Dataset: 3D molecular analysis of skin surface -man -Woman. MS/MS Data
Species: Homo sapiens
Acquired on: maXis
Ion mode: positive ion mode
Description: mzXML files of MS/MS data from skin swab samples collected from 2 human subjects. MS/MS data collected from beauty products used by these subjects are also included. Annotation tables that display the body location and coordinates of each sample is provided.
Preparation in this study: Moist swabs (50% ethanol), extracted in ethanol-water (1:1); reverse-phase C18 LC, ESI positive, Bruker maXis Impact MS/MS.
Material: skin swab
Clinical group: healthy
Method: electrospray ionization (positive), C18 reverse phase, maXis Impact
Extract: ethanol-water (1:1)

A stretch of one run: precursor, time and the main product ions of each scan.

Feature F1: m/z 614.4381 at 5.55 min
strong (>30%): 300.2872 337.1006 282.2814 338.1043 301.2917 590.8870 614.4382 283.2876
medium (5-30%): 408.2747 430.2480

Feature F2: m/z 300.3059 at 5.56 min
strong (>30%): 282.2789
medium (5-30%): 252.2679 283.2816 264.2713 165.1668 268.0196 117.0722 281.9979 254.2506 212.2333

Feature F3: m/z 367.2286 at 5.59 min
strong (>30%): 365.1337 365.2398 183.0994 136.9200 173.0960 307.1650 94.9140 301.0089 287.1341 311.1293

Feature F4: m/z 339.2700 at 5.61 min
strong (>30%): 337.1035 299.1705
medium (5-30%): 337.2015 181.0773 337.2777 317.1891 320.1483 276.1990 221.0495 105.0675

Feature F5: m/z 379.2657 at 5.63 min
strong (>30%): 377.2228 222.9947 167.1421 283.1555 376.3655 209.1312 257.2486 361.2173 377.3352 363.1829

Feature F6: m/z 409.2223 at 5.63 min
strong (>30%): 107.0905 407.2511 321.1568 127.1125 390.2350 121.9737 162.0462 355.1311 364.1848 393.3508

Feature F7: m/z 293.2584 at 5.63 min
strong (>30%): 160.1349 291.1843 142.1228 291.0898
medium (5-30%): 276.2132 221.0673 249.1205 282.1217 211.9465 229.9605

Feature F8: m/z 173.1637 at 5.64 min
strong (>30%): 112.0247 152.1010 132.0051 140.1053 156.1054
medium (5-30%): 131.0807

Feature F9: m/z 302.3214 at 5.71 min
strong (>30%): 284.2959 285.2985 226.1079 226.1378
medium (5-30%): 253.1351 282.2838 284.3323 175.1548 267.2938 199.1658

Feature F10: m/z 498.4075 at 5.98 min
strong (>30%): 236.1513 496.2841 496.3437 179.8610 133.0887 441.1727 495.8159 109.0662 107.0905 157.0841

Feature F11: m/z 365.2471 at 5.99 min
strong (>30%): 327.2013 243.1635 145.1004 248.1540 329.2637 325.1406 196.1945 199.0424 321.7456 307.0814

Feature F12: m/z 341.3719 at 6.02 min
strong (>30%): 296.2974 339.2477 339.3385 305.1803 105.0349 292.2623 112.9090 194.1649 339.2066 336.8795

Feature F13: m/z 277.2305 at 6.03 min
strong (>30%): 185.1368 238.0672 192.1488 191.1432 221.1177 236.1826 128.0027 213.1565 221.1563 133.1003

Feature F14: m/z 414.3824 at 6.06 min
strong (>30%): 412.3416 371.1589 295.2624 327.1545 412.7339 397.1766 143.0675 373.1833 311.8915 394.1287

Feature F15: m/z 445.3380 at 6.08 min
strong (>30%): 443.2373 138.0657 287.2487 269.1218 291.1948 317.1712 358.2014 426.3311 443.1763 443.3066

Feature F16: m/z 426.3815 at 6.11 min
strong (>30%): 307.2614 323.3118 365.1374 423.3694 180.1678 417.2009 353.9953 331.1654 410.3638 96.0437

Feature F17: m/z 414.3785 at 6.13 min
strong (>30%): 295.2619 100.0476 412.2969
medium (5-30%): 323.2389 357.1511 217.0583 296.2970 373.1213 412.3481 115.0782

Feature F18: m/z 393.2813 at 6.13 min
strong (>30%): 91.0589 361.2017 186.0651 163.1447 169.1210 118.0863 315.1117 324.2128 105.0674 300.9912

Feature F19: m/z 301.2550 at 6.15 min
strong (>30%): 191.1792 227.1954 284.2312 121.1020 107.0883 149.1287 190.7718 109.1046 169.0176 143.1079

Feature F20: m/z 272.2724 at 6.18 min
strong (>30%): 237.2203 202.1030 109.0683 158.9673 206.1917 254.2566 270.3163 178.1011 225.2200 235.2004

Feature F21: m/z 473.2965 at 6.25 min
strong (>30%): 365.1316 237.1895 289.1844 471.3004 394.1675 470.8129 123.0838 310.3125 330.1884 470.9313

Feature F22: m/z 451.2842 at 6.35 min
strong (>30%): 227.2003
medium (5-30%): 440.2740 352.8842 333.2766 199.1320 228.2088 437.3560 448.7450 449.2951 371.1812

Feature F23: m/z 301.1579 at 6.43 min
strong (>30%): 245.0720 167.0801 222.1045 234.8903 123.1147 98.0906 263.1612 247.2579 283.1719 257.2323

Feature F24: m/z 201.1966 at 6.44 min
strong (>30%): 161.0924 96.9351 183.9565 174.9651 155.0602 132.1124 130.0096 117.0894 163.0101 160.9762

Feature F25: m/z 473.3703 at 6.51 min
strong (>30%): 470.9343 363.2550 143.1199 317.1112 132.9923 277.1699 359.2155 405.2685 471.3461 195.1172

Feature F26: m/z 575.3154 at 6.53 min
strong (>30%): 495.3844 573.4017 245.0446 455.3351 239.0845 572.0621 466.2517 243.1169 265.2252 221.1395

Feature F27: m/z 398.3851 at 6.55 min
strong (>30%): 309.2810 341.2032 271.1535 290.1364 133.0910 149.0996 303.0598 396.7206 383.1675 221.9795

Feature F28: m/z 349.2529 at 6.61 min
strong (>30%): 193.0848 143.9901 293.2086 202.0492 281.7673 311.1924 259.1382 126.9714 338.1845 215.0606

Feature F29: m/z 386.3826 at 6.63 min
strong (>30%): 297.2773 299.2954
medium (5-30%): 384.3528 253.1856 247.2019 187.1283 195.8852 307.2348 148.0614 229.2429

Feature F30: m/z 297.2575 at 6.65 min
strong (>30%): 279.2355 169.1264 281.2495 221.2242 255.2989 245.2315 204.0883 279.0981 239.1276 171.8365

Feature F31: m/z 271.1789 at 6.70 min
strong (>30%): 123.1215 124.1217 269.1743 97.9686 158.9629 137.1321 154.1275 166.2172 144.1121 130.0987

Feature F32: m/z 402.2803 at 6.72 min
strong (>30%): 399.3105 363.1931 400.3151 400.3661 400.2086 274.8358 157.0143 400.2686 99.0470 283.2609

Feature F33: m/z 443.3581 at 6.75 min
strong (>30%): 385.1750 309.2799 404.2136 441.7682 435.8011 441.2695 331.1838 227.1325 165.0927 288.2413

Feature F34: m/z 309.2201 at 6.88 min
strong (>30%): 250.1267 111.0433 160.9689 267.1832 221.1532 253.2150 307.1826 161.1305 283.1589 98.9856

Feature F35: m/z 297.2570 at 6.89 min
strong (>30%): 155.1423 237.1377 167.1421 207.1159 201.1819 136.1156 139.1130 257.2446 283.2560 253.2554

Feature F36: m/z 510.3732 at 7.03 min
strong (>30%): 311.2962 312.2976 453.3388 397.2633 369.2567 507.3664 244.0892 430.3788 457.3470 356.1891

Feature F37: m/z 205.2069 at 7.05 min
strong (>30%): 177.1436 189.1508 203.1653 123.1215 137.1553 99.0826 149.0267 93.0734 121.1005 143.9519

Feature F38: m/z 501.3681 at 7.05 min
strong (>30%): 499.3889 363.2586 283.2637 100.9914 133.0858 263.1921 281.2431 327.3056 499.2720 413.2232

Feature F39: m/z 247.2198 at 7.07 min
strong (>30%): 121.1012 229.1989 157.0991 161.1380 120.0822 186.1359 245.1131 119.0855 171.1224 244.1948

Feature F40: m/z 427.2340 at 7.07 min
strong (>30%): 311.2933 424.2939 309.2682 425.2948 144.9445 279.1712 425.3550 174.1476 327.8028 142.9366

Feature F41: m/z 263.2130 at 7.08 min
strong (>30%): 261.1312
medium (5-30%): 84.0314 237.1345 261.1024 153.0917 109.0974

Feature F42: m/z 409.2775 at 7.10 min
strong (>30%): 311.2957 407.2674 237.0640 257.2421 123.0045 406.2625 407.3350 319.1165 114.0070 78.1033

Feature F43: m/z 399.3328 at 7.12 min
strong (>30%): 311.2943 397.2083 368.6913 312.3021 292.9566 346.2430 225.1156 193.9847 340.7807 193.1209

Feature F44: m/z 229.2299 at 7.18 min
strong (>30%): 144.0712 227.1593 121.1037 125.0941 103.0730 178.0133 123.0066 123.1236 227.0834 158.9626

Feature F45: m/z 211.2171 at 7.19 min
strong (>30%): 93.0734 84.1116 123.1169 209.1223 175.1494 198.1195 171.0884 135.9761 171.0289 183.0884

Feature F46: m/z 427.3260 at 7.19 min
strong (>30%): 347.3196 348.3146
medium (5-30%): 133.0897 151.0960 393.2438 324.3203 349.3135 335.1464 285.2721 405.4362

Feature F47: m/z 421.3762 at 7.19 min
strong (>30%): 239.1492 177.1124
medium (5-30%): 272.2616 196.9839 334.1671 109.0661 102.8920 133.0872 318.1748 108.9913

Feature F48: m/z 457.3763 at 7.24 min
strong (>30%): 296.7222 281.2498 308.1108 221.0820 135.0472 145.1051 236.9904 441.2895 154.9340 439.3545

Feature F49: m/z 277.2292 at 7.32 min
strong (>30%): 163.0687 245.1629 126.8815 258.2485 262.2583 275.1030
medium (5-30%): 275.0238 246.1610 142.0837 149.0340

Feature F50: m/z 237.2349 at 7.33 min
strong (>30%): 219.2121 123.1171 125.1324 226.0361 126.9824 176.1096 220.2198 113.0973 125.1035 149.1360

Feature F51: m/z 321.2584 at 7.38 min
strong (>30%): 310.2348 319.2256 319.0951 96.0184 137.8203 188.9784 178.8002 188.1258 195.7681 121.0655

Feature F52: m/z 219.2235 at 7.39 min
strong (>30%): 217.1035 121.0983 109.1036 123.1192 102.0963 135.1143 177.1727 106.0796 150.8738 137.1320

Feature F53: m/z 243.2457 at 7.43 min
strong (>30%): 91.0552 156.0655 185.1489 201.1930 201.1281 227.1294 153.1282 173.0751 212.1232 241.1628

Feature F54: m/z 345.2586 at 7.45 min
strong (>30%): 206.1917 121.0961 273.1688 289.0526 140.0016 343.3643 296.2458 314.1306 343.3348 313.3833

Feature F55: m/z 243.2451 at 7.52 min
strong (>30%): 192.1320 132.0987 221.1500 221.1263 201.1857 101.0354 197.1041 223.2086 159.1409 171.1405

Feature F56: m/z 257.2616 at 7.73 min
strong (>30%): 201.1760 238.1928 152.8750 250.2806 181.1496 188.1395 173.1484 188.0166 219.8940 137.1343

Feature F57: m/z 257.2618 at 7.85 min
strong (>30%): 226.1765 177.1806 255.1873 102.8638 217.8801 83.8745 111.0851 183.1207 187.1668 109.1035

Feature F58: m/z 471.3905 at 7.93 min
strong (>30%): 342.3105 199.1264 124.0816 469.3872 167.0673 209.0850 331.1112 447.8897 241.1226 361.8451

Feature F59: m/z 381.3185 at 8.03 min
strong (>30%): 379.3401 321.7490 370.0528 245.1286 108.0812 235.0979 245.1504 284.1877 362.3337 208.0763

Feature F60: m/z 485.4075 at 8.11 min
strong (>30%): 483.3751 333.2257 191.1870 335.9923 482.3684 404.1752 265.1861 359.2152 471.7245
medium (5-30%): 372.6719

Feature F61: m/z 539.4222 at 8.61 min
strong (>30%): 272.1997 377.2215 366.2419 537.6170 333.1936 228.1682 199.1741 188.1039 227.2043 497.7965

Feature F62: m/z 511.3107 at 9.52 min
strong (>30%): 142.9392
medium (5-30%): 508.3404 309.9901 509.2788 134.9997 508.5850 507.7954 144.9442 142.8292 383.9967

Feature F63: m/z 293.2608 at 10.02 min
strong (>30%): 160.1344 158.9617 226.9464 160.1976 96.0827 99.0924 225.0974 159.9678 219.1509 250.0004

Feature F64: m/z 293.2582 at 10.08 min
strong (>30%): 160.1333 158.9675
medium (5-30%): 223.0150 274.2285 291.2249 273.2261 226.9432 159.0378 254.1423 226.9671

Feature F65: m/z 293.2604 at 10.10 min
strong (>30%): 160.1340
medium (5-30%): 273.2165 161.1426 291.1552 162.1395 142.1252 158.9647 226.9580 140.1072 226.9880

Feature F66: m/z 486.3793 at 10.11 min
strong (>30%): 272.1987 330.2348 443.8841 158.9850 395.4126 420.8857 484.2886 446.9038 313.0868 311.0443

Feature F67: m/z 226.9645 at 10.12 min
strong (>30%): 183.0989 129.0604 198.1500 158.9624 225.1155 185.1133
medium (5-30%): 196.1605 90.9809

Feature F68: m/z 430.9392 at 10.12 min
strong (>30%): 226.9550 429.3260 429.2691
medium (5-30%): 159.9676 365.1490 158.9629 320.8636 428.3460 303.0728 428.7415

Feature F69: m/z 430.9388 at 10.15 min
strong (>30%): 226.9592 158.9708
medium (5-30%): 429.3316 428.8443 297.0076 365.9774 204.9615 397.7621 280.1235 429.2730
